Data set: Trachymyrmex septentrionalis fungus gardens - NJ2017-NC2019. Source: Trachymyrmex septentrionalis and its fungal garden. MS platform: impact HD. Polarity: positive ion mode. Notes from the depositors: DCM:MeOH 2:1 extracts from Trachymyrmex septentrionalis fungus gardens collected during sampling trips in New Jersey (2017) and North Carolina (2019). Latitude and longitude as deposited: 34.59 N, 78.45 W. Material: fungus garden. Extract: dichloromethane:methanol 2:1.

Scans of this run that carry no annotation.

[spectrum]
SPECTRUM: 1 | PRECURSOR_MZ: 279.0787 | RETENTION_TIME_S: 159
65.0047 [3],
92.0196 [26],
93.0258 [5],
95.0308 [4],
107.0314 [4],
108.0170 [70],
109.0207 [4],
110.0327 [4],
122.0459 [10],
124.0612 [100],
125.0453 [4],
125.0643 [4],
155.9892 [41],
156.9912 [3],
186.0132 [23],
204.0259 [43],
213.0960 [16],
279.0784 [9]

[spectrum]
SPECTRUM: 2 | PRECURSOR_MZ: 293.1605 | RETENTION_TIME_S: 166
105.0428 [4],
107.0224 [4],
107.0553 [5],
119.0252 [3],
119.0576 [3],
124.0474 [4],
152.9944 [9],
155.0660 [4],
157.0774 [3],
159.0968 [5],
162.0342 [11],
181.0482 [3],
204.0874 [4],
265.0817 [3],
273.0705 [4],
275.1490 [19],
291.1486 [4],
293.1606 [100]

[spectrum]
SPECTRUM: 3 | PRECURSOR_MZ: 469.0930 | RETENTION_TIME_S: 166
152.9959 [100],
154.0004 [16],
161.1068 [6],
227.1080 [5],
237.0271 [6],
247.1121 [9],
249.0961 [6],
281.1181 [7],
455.1835 [5],
467.1815 [8],
467.2206 [14],
467.2702 [5]

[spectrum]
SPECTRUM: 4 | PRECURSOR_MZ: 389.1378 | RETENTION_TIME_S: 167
95.0201 [21],
107.0214 [30],
109.0008 [30],
121.0387 [21],
122.0425 [4],
123.0182 [11],
124.9978 [10],
125.0342 [5],
139.0145 [10],
149.0366 [40],
151.0163 [100],
152.0186 [8],
153.0323 [10],
165.0331 [23],
167.0493 [5],
177.0348 [55],
178.0387 [6],
195.0473 [19]

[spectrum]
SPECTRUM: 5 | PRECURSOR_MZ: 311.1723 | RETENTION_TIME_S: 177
83.0214 [4],
93.0406 [4],
105.0427 [4],
107.0570 [6],
120.0534 [4],
133.0783 [6],
143.0628 [7],
155.0608 [4],
157.0788 [6],
161.0784 [4],
169.0803 [5],
172.0610 [4],
175.0948 [4],
219.0978 [5],
249.1526 [4],
309.1169 [6],
309.1566 [12],
311.1720 [100]

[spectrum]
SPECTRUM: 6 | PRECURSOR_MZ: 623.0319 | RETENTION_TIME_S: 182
269.9245 [4],
289.9322 [6],
290.9154 [4],
331.9446 [11],
333.9395 [4],
351.9523 [8],
393.9634 [24],
413.9718 [13],
415.9660 [13],
455.9837 [19],
457.9798 [5],
475.9908 [23],
477.9852 [36],
478.9851 [4],
540.0040 [89],
541.0069 [11],
558.0148 [29],
623.0317 [100]

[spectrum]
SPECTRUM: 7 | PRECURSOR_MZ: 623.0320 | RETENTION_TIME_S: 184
287.9349 [5],
289.9311 [7],
329.9483 [5],
331.9436 [11],
351.9512 [9],
353.9478 [4],
373.9571 [5],
393.9644 [21],
413.9700 [12],
415.9668 [15],
455.9827 [17],
457.9760 [6],
475.9899 [19],
477.9853 [34],
540.0043 [92],
541.0087 [9],
558.0153 [31],
623.0318 [100]

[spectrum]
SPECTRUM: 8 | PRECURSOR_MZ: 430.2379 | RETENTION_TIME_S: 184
84.0501 [2],
99.0147 [5],
102.0625 [5],
115.0125 [15],
121.0749 [1],
123.0909 [17],
124.0953 [2],
149.0715 [1],
159.0432 [32],
160.0459 [3],
176.0718 [5],
216.1065 [100],
217.1098 [13],
218.1099 [2],
242.1230 [6],
243.1255 [2],
298.1921 [1],
430.2388 [10]

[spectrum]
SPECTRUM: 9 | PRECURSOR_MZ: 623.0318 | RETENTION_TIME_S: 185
269.9255 [4],
287.9367 [5],
289.9314 [6],
331.9444 [10],
333.9388 [4],
351.9512 [9],
353.9458 [5],
393.9640 [22],
413.9705 [14],
415.9666 [13],
455.9829 [17],
457.9799 [6],
475.9904 [20],
477.9849 [34],
540.0038 [90],
541.0059 [9],
558.0147 [30],
623.0318 [100]

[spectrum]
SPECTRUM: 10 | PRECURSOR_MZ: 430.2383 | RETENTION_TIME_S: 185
81.0385 [3],
99.0146 [5],
102.0629 [7],
109.0364 [3],
115.0122 [7],
123.0924 [18],
145.0786 [3],
147.0600 [3],
159.0434 [37],
160.0473 [3],
176.0710 [4],
216.1055 [100],
217.1111 [10],
242.1273 [6],
303.0352 [3],
427.2221 [4],
428.2282 [5],
430.2382 [8]

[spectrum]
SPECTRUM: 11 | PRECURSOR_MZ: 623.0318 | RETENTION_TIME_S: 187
269.9237 [4],
289.9320 [7],
331.9430 [12],
351.9511 [8],
353.9479 [6],
373.9563 [4],
393.9633 [22],
395.9608 [4],
413.9720 [12],
415.9674 [14],
455.9823 [21],
457.9790 [6],
475.9895 [22],
477.9857 [36],
540.0043 [94],
541.0062 [10],
558.0156 [33],
623.0317 [100]

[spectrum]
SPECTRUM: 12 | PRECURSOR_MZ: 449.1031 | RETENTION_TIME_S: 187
84.9979 [5],
118.0626 [3],
119.0612 [3],
123.0560 [3],
125.0346 [3],
145.0763 [3],
149.0331 [3],
152.9965 [3],
164.9940 [3],
203.0880 [5],
211.0814 [3],
287.0435 [50],
288.0461 [10],
303.0389 [100],
304.0429 [18],
327.1231 [4],
355.1560 [3],
447.1902 [7]

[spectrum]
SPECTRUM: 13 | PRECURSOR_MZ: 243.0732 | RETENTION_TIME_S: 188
103.0267 [4],
116.0241 [6],
117.0412 [4],
118.0407 [8],
130.0418 [5],
145.0534 [16],
146.0577 [5],
157.0413 [7],
170.0514 [36],
172.0663 [100],
173.0714 [15],
198.0482 [94],
198.1685 [7],
199.0527 [11],
200.0631 [13],
216.0599 [55],
217.0627 [4],
243.0738 [54]

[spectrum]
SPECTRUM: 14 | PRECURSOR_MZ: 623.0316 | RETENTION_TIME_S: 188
269.9233 [4],
287.9356 [4],
289.9315 [6],
331.9451 [9],
351.9509 [8],
353.9482 [4],
373.9571 [4],
393.9646 [19],
413.9711 [13],
415.9671 [11],
455.9828 [18],
457.9784 [5],
475.9907 [20],
477.9861 [32],
540.0046 [90],
541.0071 [8],
558.0154 [31],
623.0319 [100]

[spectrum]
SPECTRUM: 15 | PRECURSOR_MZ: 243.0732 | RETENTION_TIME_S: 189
91.0243 [6],
118.0422 [6],
119.0588 [8],
130.0413 [12],
131.0611 [5],
145.0498 [11],
159.0930 [5],
170.0506 [30],
171.0128 [6],
171.0540 [8],
172.0662 [100],
173.0697 [13],
198.0477 [86],
199.0462 [8],
200.0646 [8],
216.0594 [50],
217.0625 [7],
243.0723 [53]

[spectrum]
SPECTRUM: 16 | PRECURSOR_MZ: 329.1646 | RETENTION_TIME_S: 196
155.0639 [10],
159.0587 [25],
173.0386 [18],
187.0559 [37],
197.0785 [10],
207.0990 [27],
221.1168 [11],
224.1024 [15],
225.0763 [10],
225.1110 [30],
235.1306 [17],
238.0835 [16],
249.1139 [13],
249.1498 [24],
267.1244 [100],
267.1575 [11],
268.1280 [10],
313.1347 [12]

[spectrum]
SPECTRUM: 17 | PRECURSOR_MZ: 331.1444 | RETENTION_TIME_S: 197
173.0407 [13],
183.0600 [9],
187.0562 [43],
197.0779 [9],
207.0975 [13],
209.0785 [9],
211.0952 [9],
223.0951 [9],
224.1040 [11],
225.0740 [11],
225.1108 [41],
226.1152 [11],
239.0909 [9],
249.1131 [10],
249.1478 [12],
267.1254 [100],
268.1278 [10],
313.1327 [9]

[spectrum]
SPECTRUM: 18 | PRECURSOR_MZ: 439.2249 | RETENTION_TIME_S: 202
121.0754 [6],
137.0723 [4],
147.0577 [5],
149.0731 [7],
199.0921 [5],
199.1286 [6],
203.0348 [5],
233.0970 [4],
251.1119 [4],
259.1519 [5],
289.1297 [5],
295.1410 [4],
349.1543 [4],
363.1718 [4],
369.1772 [11],
437.2086 [18],
437.2439 [18],
439.2240 [100]

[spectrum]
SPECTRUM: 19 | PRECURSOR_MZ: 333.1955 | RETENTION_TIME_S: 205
105.0412 [55],
107.0574 [49],
119.0606 [51],
121.0390 [45],
131.0602 [47],
133.0760 [87],
143.0626 [49],
145.0782 [81],
147.0570 [100],
147.0945 [82],
149.0723 [45],
155.0647 [50],
159.0952 [83],
161.0753 [65],
171.0609 [50],
171.0966 [89],
213.1096 [58],
287.1873 [48]

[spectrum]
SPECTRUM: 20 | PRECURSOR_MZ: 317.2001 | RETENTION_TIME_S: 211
121.0754 [24],
131.0621 [21],
145.0780 [100],
147.0934 [29],
149.0730 [63],
159.0958 [23],
163.0913 [20],
169.0790 [22],
171.0959 [28],
175.0916 [28],
183.0975 [20],
195.0988 [21],
197.1124 [24],
209.1144 [22],
269.1762 [24],
271.1929 [36],
315.1856 [37],
317.2007 [95]

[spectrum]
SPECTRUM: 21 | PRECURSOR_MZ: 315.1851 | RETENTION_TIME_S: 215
129.0452 [30],
143.0623 [17],
145.0783 [100],
147.0574 [25],
155.0641 [20],
157.0788 [23],
163.0901 [20],
169.0806 [18],
171.0961 [16],
175.0913 [39],
181.0818 [19],
183.0984 [23],
195.0985 [35],
209.1153 [33],
211.1313 [18],
251.1654 [54],
269.1761 [85],
315.1844 [33]

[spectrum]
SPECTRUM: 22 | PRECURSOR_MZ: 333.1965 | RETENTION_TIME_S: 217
119.0601 [21],
145.0785 [26],
147.0572 [39],
147.0940 [21],
157.0793 [19],
159.0957 [21],
161.0751 [18],
163.0898 [20],
169.0812 [17],
171.0968 [22],
175.0916 [24],
201.1468 [25],
209.1152 [17],
211.1301 [25],
251.1647 [33],
269.1765 [68],
314.1647 [100],
315.1729 [26]

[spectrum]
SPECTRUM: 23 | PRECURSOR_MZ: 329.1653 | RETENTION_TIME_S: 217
105.0419 [18],
119.0596 [19],
123.0542 [20],
131.0586 [28],
143.0623 [18],
145.0424 [20],
147.0568 [25],
155.0632 [20],
161.0755 [21],
163.0541 [20],
171.0965 [18],
209.1152 [35],
211.0952 [21],
211.1320 [19],
267.1625 [32],
269.1769 [18],
283.1551 [23],
314.1625 [100]

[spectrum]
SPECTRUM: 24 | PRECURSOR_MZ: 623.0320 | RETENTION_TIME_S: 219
269.9239 [5],
289.9323 [7],
290.9167 [5],
331.9447 [13],
333.9401 [4],
351.9499 [9],
353.9458 [5],
393.9637 [22],
413.9718 [17],
415.9665 [14],
455.9845 [19],
457.9795 [6],
475.9899 [22],
477.9865 [37],
540.0046 [96],
541.0071 [11],
558.0157 [31],
623.0320 [100]

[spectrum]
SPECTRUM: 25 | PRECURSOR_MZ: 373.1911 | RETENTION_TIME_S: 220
107.0570 [4],
131.0588 [4],
157.0746 [3],
171.0960 [3],
175.0882 [3],
185.1110 [3],
191.0872 [4],
209.1145 [10],
215.1235 [4],
267.1612 [10],
295.1584 [5],
311.1821 [3],
315.1463 [3],
353.1631 [3],
355.1786 [8],
357.1963 [9],
371.1733 [13],
373.1903 [100]

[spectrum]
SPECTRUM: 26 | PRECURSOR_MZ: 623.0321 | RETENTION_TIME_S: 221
125.9663 [5],
269.9238 [5],
289.9311 [10],
290.9163 [4],
331.9442 [11],
351.9518 [9],
353.9465 [5],
393.9646 [22],
413.9719 [15],
415.9667 [14],
455.9833 [21],
457.9788 [6],
475.9908 [24],
477.9858 [37],
540.0038 [98],
541.0060 [9],
558.0153 [32],
623.0321 [100]

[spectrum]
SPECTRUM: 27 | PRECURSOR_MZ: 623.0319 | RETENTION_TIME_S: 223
269.9250 [5],
287.9343 [4],
289.9334 [6],
290.9149 [5],
331.9438 [11],
351.9506 [7],
353.9453 [5],
373.9561 [4],
393.9635 [22],
413.9700 [13],
415.9655 [12],
455.9829 [18],
475.9906 [22],
477.9857 [37],
540.0033 [91],
541.0068 [12],
558.0147 [29],
623.0316 [100]

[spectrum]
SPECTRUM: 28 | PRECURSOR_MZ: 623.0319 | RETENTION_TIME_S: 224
147.0207 [6],
289.9305 [8],
291.9274 [5],
317.0550 [13],
331.9439 [13],
351.9524 [10],
353.9481 [6],
393.9642 [22],
413.9702 [13],
415.9667 [14],
455.9834 [21],
457.9791 [8],
475.9901 [23],
477.9858 [39],
540.0041 [98],
541.0054 [11],
558.0153 [32],
623.0321 [100]

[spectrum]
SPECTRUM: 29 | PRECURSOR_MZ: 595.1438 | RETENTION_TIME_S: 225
91.0249 [1],
97.0001 [2],
99.0161 [1],
119.0228 [3],
147.0210 [62],
147.0931 [1],
148.0248 [8],
165.0346 [4],
245.0940 [1],
273.1306 [1],
281.1242 [1],
287.0429 [100],
288.0469 [16],
289.0513 [3],
335.1715 [1],
592.3415 [2],
593.2953 [1],
593.3342 [2]

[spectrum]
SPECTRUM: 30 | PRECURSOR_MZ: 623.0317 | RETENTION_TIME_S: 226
147.0212 [17],
269.9244 [4],
289.9329 [5],
317.0555 [23],
331.9448 [13],
351.9529 [7],
353.9471 [4],
393.9636 [21],
413.9716 [10],
415.9657 [11],
455.9831 [17],
457.9785 [5],
475.9902 [19],
477.9857 [31],
540.0039 [89],
541.0063 [11],
558.0151 [28],
623.0322 [100]

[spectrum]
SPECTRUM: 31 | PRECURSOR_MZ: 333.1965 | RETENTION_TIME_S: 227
105.0415 [37],
107.0215 [54],
121.0752 [64],
131.0609 [41],
133.0767 [48],
145.0782 [88],
147.0571 [100],
147.0946 [42],
157.0783 [44],
159.0948 [53],
171.0956 [45],
197.1140 [59],
199.1301 [38],
211.1310 [56],
229.1429 [50],
253.1810 [53],
269.1769 [42],
299.1887 [40]

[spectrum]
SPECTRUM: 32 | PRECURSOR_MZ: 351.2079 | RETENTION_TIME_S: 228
105.0419 [63],
119.0596 [48],
121.0754 [63],
131.0607 [59],
133.0764 [69],
135.0917 [48],
145.0781 [100],
147.0938 [66],
157.0794 [83],
159.0950 [80],
163.0528 [52],
171.0960 [89],
173.1125 [79],
185.1138 [62],
199.1302 [57],
211.1301 [51],
269.1772 [44],
287.1882 [60]

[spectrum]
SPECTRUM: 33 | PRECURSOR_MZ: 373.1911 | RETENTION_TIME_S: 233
95.0211 [2],
105.0426 [2],
107.0579 [3],
131.0585 [3],
133.0792 [2],
149.0754 [3],
159.0959 [2],
169.0790 [3],
171.0973 [5],
201.1431 [2],
251.1621 [5],
269.1785 [3],
297.1753 [2],
315.1837 [3],
355.1737 [4],
357.1952 [4],
371.1760 [6],
373.1905 [100]

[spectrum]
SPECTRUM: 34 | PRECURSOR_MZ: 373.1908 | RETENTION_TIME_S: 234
107.0584 [4],
109.0367 [3],
119.0596 [2],
131.0609 [3],
133.0782 [3],
143.0637 [4],
147.0585 [3],
161.0739 [2],
181.0853 [2],
185.1130 [3],
187.0903 [3],
197.1135 [4],
269.1836 [2],
315.1842 [3],
355.1830 [3],
357.1970 [4],
371.1780 [7],
373.1904 [100]

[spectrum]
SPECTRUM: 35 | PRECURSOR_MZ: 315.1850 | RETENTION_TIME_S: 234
107.0582 [62],
109.0739 [63],
119.0602 [52],
131.0611 [80],
133.0783 [51],
143.0618 [55],
145.0770 [65],
147.0572 [100],
149.0734 [75],
155.0630 [62],
157.0796 [54],
163.0909 [48],
171.0596 [67],
195.0978 [67],
197.1139 [56],
209.1148 [76],
251.1657 [67],
269.1772 [52]

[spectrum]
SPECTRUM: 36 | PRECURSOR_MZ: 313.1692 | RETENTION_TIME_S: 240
131.0610 [12],
145.0416 [11],
157.0790 [10],
159.0589 [100],
160.0626 [9],
169.0806 [6],
183.0977 [6],
185.0768 [30],
186.0804 [6],
195.0984 [7],
197.0783 [9],
211.0945 [15],
237.1125 [5],
251.1651 [5],
252.1372 [14],
267.1618 [8],
269.1776 [6],
313.1703 [31]

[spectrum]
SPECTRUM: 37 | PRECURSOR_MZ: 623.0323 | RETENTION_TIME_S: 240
185.0769 [15],
289.9318 [6],
313.1692 [51],
314.1724 [7],
331.9446 [11],
351.9513 [8],
373.9570 [4],
393.9630 [21],
413.9707 [11],
415.9668 [11],
455.9828 [15],
457.9774 [5],
475.9893 [19],
477.9858 [34],
540.0037 [87],
541.0056 [10],
558.0157 [25],
623.0321 [100]

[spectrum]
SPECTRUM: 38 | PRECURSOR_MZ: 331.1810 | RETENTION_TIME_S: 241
145.0418 [11],
157.0432 [7],
157.0793 [7],
159.0588 [11],
161.0743 [8],
171.0602 [19],
185.0768 [4],
188.0645 [9],
189.0710 [4],
203.0891 [100],
204.0927 [13],
215.0900 [15],
227.1273 [7],
229.1068 [9],
267.1606 [8],
285.1728 [5],
313.1695 [7],
331.1806 [24]

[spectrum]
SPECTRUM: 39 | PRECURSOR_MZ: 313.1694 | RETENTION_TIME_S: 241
129.0443 [5],
131.0608 [10],
143.0625 [5],
145.0415 [10],
145.0771 [6],
157.0794 [9],
159.0589 [100],
160.0623 [10],
169.0800 [5],
171.0961 [6],
183.0974 [4],
185.0765 [29],
197.0779 [7],
197.1144 [4],
211.0949 [14],
252.1362 [12],
267.1606 [8],
313.1694 [32]

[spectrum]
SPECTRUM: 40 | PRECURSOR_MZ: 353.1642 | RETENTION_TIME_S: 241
95.0562 [16],
119.0610 [16],
121.0751 [19],
131.0631 [15],
133.0768 [23],
143.0622 [22],
145.0774 [32],
147.0934 [35],
149.0727 [21],
159.0945 [35],
161.1101 [29],
173.1111 [39],
185.1123 [19],
199.1322 [22],
201.1095 [27],
269.1772 [30],
287.1903 [25],
353.1634 [100]

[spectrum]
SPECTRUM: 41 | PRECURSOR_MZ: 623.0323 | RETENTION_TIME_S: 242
287.9364 [4],
289.9321 [6],
291.9264 [4],
331.9430 [12],
351.9521 [7],
373.9545 [4],
393.9637 [20],
413.9700 [14],
415.9656 [10],
455.9829 [19],
457.9788 [5],
475.9893 [21],
477.9845 [34],
478.9831 [4],
540.0040 [93],
541.0063 [8],
558.0154 [29],
623.0319 [100]

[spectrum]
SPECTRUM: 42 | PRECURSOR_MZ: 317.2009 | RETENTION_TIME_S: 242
121.0754 [21],
131.0609 [57],
143.0620 [15],
145.0781 [26],
147.0939 [27],
149.0737 [24],
157.0789 [19],
159.0953 [26],
163.0903 [18],
171.0598 [26],
171.0963 [21],
187.0565 [100],
197.1143 [24],
199.0574 [16],
211.1311 [21],
213.0742 [28],
253.1814 [41],
299.1887 [18]

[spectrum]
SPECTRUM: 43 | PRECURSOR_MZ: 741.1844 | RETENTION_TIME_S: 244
91.0241 [1],
119.0230 [6],
147.0211 [100],
148.0245 [10],
165.0338 [5],
287.0432 [26],
288.0465 [4]

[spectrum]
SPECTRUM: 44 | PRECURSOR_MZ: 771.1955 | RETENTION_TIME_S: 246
117.0081 [2],
119.0234 [2],
145.0051 [14],
147.0210 [49],
148.0246 [5],
149.0355 [2],
165.0327 [3],
177.0347 [100],
178.0377 [11],
287.0431 [27],
288.0468 [4],
317.0561 [11],
318.0595 [2],
331.1412 [3],
403.2022 [6],
404.2050 [2],
419.2308 [1],
485.1413 [2]

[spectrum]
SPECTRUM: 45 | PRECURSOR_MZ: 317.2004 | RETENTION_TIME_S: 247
107.0587 [37],
121.0748 [41],
123.0911 [61],
131.0608 [44],
133.0768 [57],
147.0583 [53],
147.0934 [55],
149.0734 [100],
155.0631 [36],
163.0905 [48],
171.0965 [41],
197.1149 [53],
211.1304 [45],
253.1804 [67],
255.1605 [41],
271.1925 [58],
300.0517 [98],
317.2005 [82]

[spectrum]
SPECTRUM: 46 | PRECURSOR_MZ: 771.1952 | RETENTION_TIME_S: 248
117.0062 [2],
119.0235 [5],
145.0051 [12],
147.0212 [69],
148.0258 [5],
149.0349 [2],
165.0338 [2],
177.0349 [100],
178.0376 [12],
287.0424 [25],
288.0464 [4],
317.0551 [14],
318.0593 [3],
331.1416 [5],
389.2200 [3],
403.2021 [6],
405.2164 [2],
419.2406 [2]

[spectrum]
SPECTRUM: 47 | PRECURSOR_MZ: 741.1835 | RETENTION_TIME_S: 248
119.0232 [5],
147.0211 [100],
148.0255 [7],
287.0432 [34],
288.0468 [7],
331.1424 [3],
371.1789 [4],
373.1902 [13],
374.1967 [4],
375.2031 [3],
387.2042 [5],
389.1899 [11],
389.2228 [10],
390.1922 [3],
390.2233 [3],
391.2005 [4],
403.1994 [5],
405.2215 [5]

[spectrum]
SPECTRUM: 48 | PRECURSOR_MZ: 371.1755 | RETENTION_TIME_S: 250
79.0226 [22],
81.0384 [35],
105.0415 [36],
107.0578 [29],
109.0731 [36],
121.0774 [39],
126.1053 [22],
133.0753 [32],
147.0946 [23],
157.0804 [22],
173.0736 [25],
187.0585 [26],
329.1971 [23],
337.1298 [34],
339.1477 [46],
345.1564 [54],
353.1568 [23],
371.1754 [100]

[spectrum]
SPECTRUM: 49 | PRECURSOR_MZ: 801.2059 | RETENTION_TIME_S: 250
145.0049 [15],
147.0214 [20],
177.0347 [100],
178.0383 [16],
207.0826 [2],
231.0848 [2],
315.1837 [4],
317.0544 [31],
317.2017 [5],
318.0585 [6],
319.1453 [2],
331.1479 [3],
405.2169 [2],
419.1966 [2],
431.2363 [2],
433.2094 [2],
465.2503 [2],
799.4516 [2]

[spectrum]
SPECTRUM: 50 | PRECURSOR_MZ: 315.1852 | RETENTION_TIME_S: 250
91.0242 [5],
107.0584 [6],
109.0740 [4],
119.0231 [7],
119.0592 [4],
121.0752 [4],
131.0609 [5],
145.0772 [5],
147.0574 [100],
148.0608 [10],
149.0734 [10],
155.0632 [6],
161.0744 [5],
163.0900 [10],
187.0935 [5],
197.1136 [5],
253.1816 [6],
271.1935 [5]

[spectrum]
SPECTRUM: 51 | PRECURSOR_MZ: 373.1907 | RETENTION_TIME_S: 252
79.0223 [3],
93.0402 [2],
105.0425 [3],
119.0591 [3],
133.0770 [3],
147.0948 [3],
157.0791 [2],
159.0944 [2],
171.0973 [2],
191.0835 [4],
313.1297 [2],
315.1415 [3],
345.1591 [5],
355.1804 [3],
355.2515 [2],
371.1769 [6],
371.2278 [4],
373.1905 [100]

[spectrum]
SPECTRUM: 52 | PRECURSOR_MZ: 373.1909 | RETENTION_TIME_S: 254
109.0375 [6],
119.0590 [6],
121.0755 [7],
133.0786 [4],
135.0925 [4],
147.0957 [4],
159.0941 [4],
169.0782 [5],
171.0961 [5],
219.0815 [14],
313.1327 [10],
314.1288 [4],
315.1471 [4],
329.2028 [5],
345.1588 [11],
355.2256 [4],
371.1719 [15],
373.1917 [100]

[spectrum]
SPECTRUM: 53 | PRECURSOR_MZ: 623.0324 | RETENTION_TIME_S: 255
289.9304 [8],
290.9168 [5],
329.9489 [4],
331.9448 [11],
351.9526 [7],
353.9475 [5],
393.9639 [23],
395.9591 [4],
413.9714 [13],
415.9675 [14],
455.9828 [20],
457.9802 [6],
475.9903 [24],
477.9860 [36],
540.0041 [98],
541.0075 [10],
558.0156 [32],
623.0321 [100]

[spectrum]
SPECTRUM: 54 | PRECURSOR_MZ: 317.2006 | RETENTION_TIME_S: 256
105.0421 [28],
107.0574 [29],
121.0754 [29],
131.0610 [33],
133.0769 [70],
145.0791 [28],
147.0566 [46],
147.0941 [62],
149.0731 [84],
159.0957 [31],
161.0745 [75],
163.0897 [34],
171.0968 [33],
173.1119 [37],
199.1305 [40],
255.1967 [36],
315.1850 [100],
317.1998 [45]

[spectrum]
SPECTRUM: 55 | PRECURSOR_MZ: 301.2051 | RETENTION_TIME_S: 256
105.0420 [25],
109.0740 [26],
123.0909 [24],
131.0611 [39],
133.0769 [100],
143.0618 [30],
145.0774 [22],
147.0931 [32],
157.0793 [19],
159.0956 [16],
171.0961 [15],
173.1117 [29],
181.0304 [15],
185.1132 [16],
197.1132 [15],
199.1296 [27],
255.1976 [20],
301.2024 [14]

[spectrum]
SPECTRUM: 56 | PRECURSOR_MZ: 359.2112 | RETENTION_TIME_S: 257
91.0245 [7],
95.0561 [6],
105.0409 [5],
107.0568 [10],
133.0776 [7],
145.0776 [6],
149.0721 [5],
151.0869 [5],
157.0773 [7],
195.0981 [7],
259.1172 [6],
283.1543 [7],
299.1530 [8],
323.1869 [37],
324.1913 [9],
341.1998 [25],
357.1953 [100],
359.2117 [90]

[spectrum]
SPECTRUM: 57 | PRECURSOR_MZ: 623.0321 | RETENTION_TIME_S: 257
289.9308 [6],
290.9164 [4],
331.9458 [10],
333.9410 [4],
351.9521 [5],
353.9500 [4],
393.9644 [21],
395.9597 [4],
413.9709 [12],
415.9657 [11],
455.9829 [16],
457.9787 [5],
475.9890 [21],
477.9862 [36],
540.0048 [84],
541.0067 [10],
558.0148 [30],
623.0320 [100]

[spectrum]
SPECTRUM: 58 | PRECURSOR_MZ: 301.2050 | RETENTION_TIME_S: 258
133.0767 [11],
143.0615 [6],
145.0773 [10],
147.0938 [7],
155.0637 [8],
157.0790 [6],
169.0793 [12],
171.0956 [9],
182.0896 [10],
183.0973 [10],
195.0986 [6],
197.1143 [100],
198.1176 [13],
199.1294 [7],
210.1223 [10],
211.1307 [16],
253.1806 [85],
254.1848 [17]

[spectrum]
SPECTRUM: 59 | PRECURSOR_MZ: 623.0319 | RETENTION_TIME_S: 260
289.9309 [5],
331.9447 [9],
351.9518 [6],
393.9642 [18],
395.9592 [4],
413.9697 [13],
415.9661 [10],
455.9819 [15],
457.9795 [4],
475.9906 [17],
477.9857 [29],
478.9827 [4],
540.0039 [82],
541.0064 [8],
558.0154 [28],
623.0317 [100]

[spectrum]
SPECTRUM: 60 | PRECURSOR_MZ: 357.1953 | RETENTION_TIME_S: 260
117.0438 [3],
133.0768 [5],
143.0616 [3],
149.0737 [2],
155.0630 [9],
159.0954 [7],
169.0797 [2],
171.0963 [2],
173.1125 [3],
183.0974 [3],
197.1146 [8],
211.1309 [14],
212.1353 [2],
253.1809 [29],
254.1855 [7],
271.1938 [2],
299.1877 [3],
357.1953 [100]

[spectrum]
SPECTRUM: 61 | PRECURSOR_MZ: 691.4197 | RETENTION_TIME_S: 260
355.1802 [2],
357.1953 [100],
358.1986 [24],
359.2048 [4],
375.2065 [11],
376.2095 [3]

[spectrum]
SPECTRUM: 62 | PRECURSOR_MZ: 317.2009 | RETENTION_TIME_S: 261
105.0420 [6],
119.0592 [7],
121.0752 [14],
131.0610 [9],
145.0777 [8],
147.0579 [8],
147.0942 [8],
149.0734 [100],
150.0775 [9],
155.0631 [6],
163.0907 [10],
189.1083 [9],
195.0836 [6],
197.1142 [6],
201.1455 [9],
211.1312 [6],
253.1806 [9],
271.1927 [12]

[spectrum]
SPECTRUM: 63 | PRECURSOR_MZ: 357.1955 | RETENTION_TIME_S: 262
107.0572 [2],
117.0424 [2],
133.0768 [4],
143.0641 [2],
145.0781 [4],
155.0645 [7],
159.0960 [6],
169.0814 [3],
171.0974 [3],
173.1124 [3],
183.0975 [3],
197.1150 [8],
211.1304 [12],
212.1355 [2],
253.1812 [27],
254.1850 [5],
299.1903 [4],
357.1956 [100]

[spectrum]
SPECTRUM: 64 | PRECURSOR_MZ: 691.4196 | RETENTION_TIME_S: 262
355.1799 [2],
357.1955 [100],
358.1988 [23],
359.2032 [4],
375.2067 [11],
376.2104 [2]

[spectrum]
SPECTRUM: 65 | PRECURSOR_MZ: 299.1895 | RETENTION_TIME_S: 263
121.0754 [3],
130.0527 [3],
131.0607 [8],
145.0781 [100],
146.0814 [10],
147.0935 [6],
157.0791 [3],
159.0952 [3],
169.0804 [9],
171.0960 [4],
183.0977 [3],
185.1132 [3],
197.1141 [10],
211.1308 [3],
238.1563 [3],
253.1809 [3],
284.1649 [8],
299.1891 [37]

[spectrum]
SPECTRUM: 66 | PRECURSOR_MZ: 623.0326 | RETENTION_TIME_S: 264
289.9328 [4],
331.9458 [10],
351.9518 [7],
353.9467 [4],
393.9641 [19],
413.9710 [11],
415.9659 [12],
455.9829 [16],
457.9796 [5],
475.9901 [18],
477.9847 [31],
540.0042 [80],
541.0065 [9],
558.0157 [26],
623.0316 [100]

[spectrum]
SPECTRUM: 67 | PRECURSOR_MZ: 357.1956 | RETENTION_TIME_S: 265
93.0414 [1],
107.0566 [1],
119.0606 [1],
131.0613 [2],
145.0790 [2],
149.0730 [2],
157.0784 [2],
169.0818 [1],
171.0954 [2],
197.1122 [2],
211.1295 [2],
253.1824 [7],
299.1907 [3],
312.2597 [3],
339.1830 [1],
340.2549 [1],
355.1792 [3],
357.1953 [100]

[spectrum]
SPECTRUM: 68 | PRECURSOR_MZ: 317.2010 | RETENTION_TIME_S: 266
107.0577 [23],
109.0736 [25],
119.0594 [22],
121.0752 [27],
131.0608 [28],
133.0771 [30],
143.0625 [26],
145.0781 [28],
147.0579 [23],
147.0937 [30],
149.0735 [100],
159.0963 [29],
171.0958 [23],
199.1302 [23],
201.1457 [34],
238.1565 [25],
253.1801 [41],
271.1921 [40]

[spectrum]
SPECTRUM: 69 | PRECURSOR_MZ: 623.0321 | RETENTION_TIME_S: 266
269.9257 [4],
287.9355 [4],
289.9319 [5],
331.9451 [10],
351.9504 [7],
353.9484 [4],
393.9639 [19],
395.9600 [4],
413.9719 [12],
415.9679 [13],
455.9832 [16],
457.9796 [6],
475.9905 [18],
477.9864 [34],
540.0037 [88],
541.0059 [8],
558.0161 [28],
623.0313 [100]

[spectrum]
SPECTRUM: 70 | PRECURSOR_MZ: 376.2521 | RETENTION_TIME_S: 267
125.0465 [4],
126.0297 [2],
191.1000 [1],
208.1264 [4],
209.1114 [19],
210.0982 [2],
218.1118 [10],
219.0990 [2],
220.1001 [1],
274.1786 [2],
275.1622 [9],
292.1901 [28],
293.1758 [16],
294.1793 [2],
302.1754 [32],
303.1802 [6],
358.2448 [2],
376.2519 [100]

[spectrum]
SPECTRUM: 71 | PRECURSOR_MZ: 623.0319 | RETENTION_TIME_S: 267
289.9322 [5],
331.9436 [9],
351.9508 [7],
353.9478 [4],
393.9635 [19],
413.9707 [11],
415.9672 [10],
455.9836 [14],
457.9782 [5],
475.9905 [17],
477.9857 [32],
540.0045 [81],
541.0076 [9],
558.0150 [28],
623.0317 [100]

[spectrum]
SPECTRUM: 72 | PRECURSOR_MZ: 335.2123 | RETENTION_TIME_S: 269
89.0296 [16],
93.0404 [9],
95.0562 [9],
107.0581 [10],
109.0740 [20],
119.0590 [23],
121.0750 [19],
131.0610 [14],
133.0770 [10],
143.0624 [11],
145.0779 [34],
147.0932 [11],
159.0953 [18],
173.1115 [13],
199.1303 [17],
201.1460 [100],
202.1496 [10],
271.1927 [12]

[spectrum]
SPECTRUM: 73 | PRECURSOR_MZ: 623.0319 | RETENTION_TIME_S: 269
289.9324 [5],
290.9167 [4],
331.9441 [11],
351.9513 [8],
353.9491 [4],
393.9638 [18],
413.9712 [9],
415.9673 [11],
455.9820 [15],
457.9803 [5],
475.9904 [18],
477.9859 [30],
478.9813 [4],
540.0035 [78],
541.0062 [9],
558.0152 [26],
623.0317 [100]

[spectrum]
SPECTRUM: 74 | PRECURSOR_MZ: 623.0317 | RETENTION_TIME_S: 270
289.9324 [6],
331.9456 [8],
333.9410 [4],
351.9516 [7],
353.9468 [4],
393.9634 [19],
413.9717 [11],
415.9675 [12],
455.9821 [14],
457.9814 [5],
475.9913 [16],
477.9847 [34],
478.9830 [4],
540.0037 [82],
541.0062 [9],
558.0149 [28],
623.0323 [100]
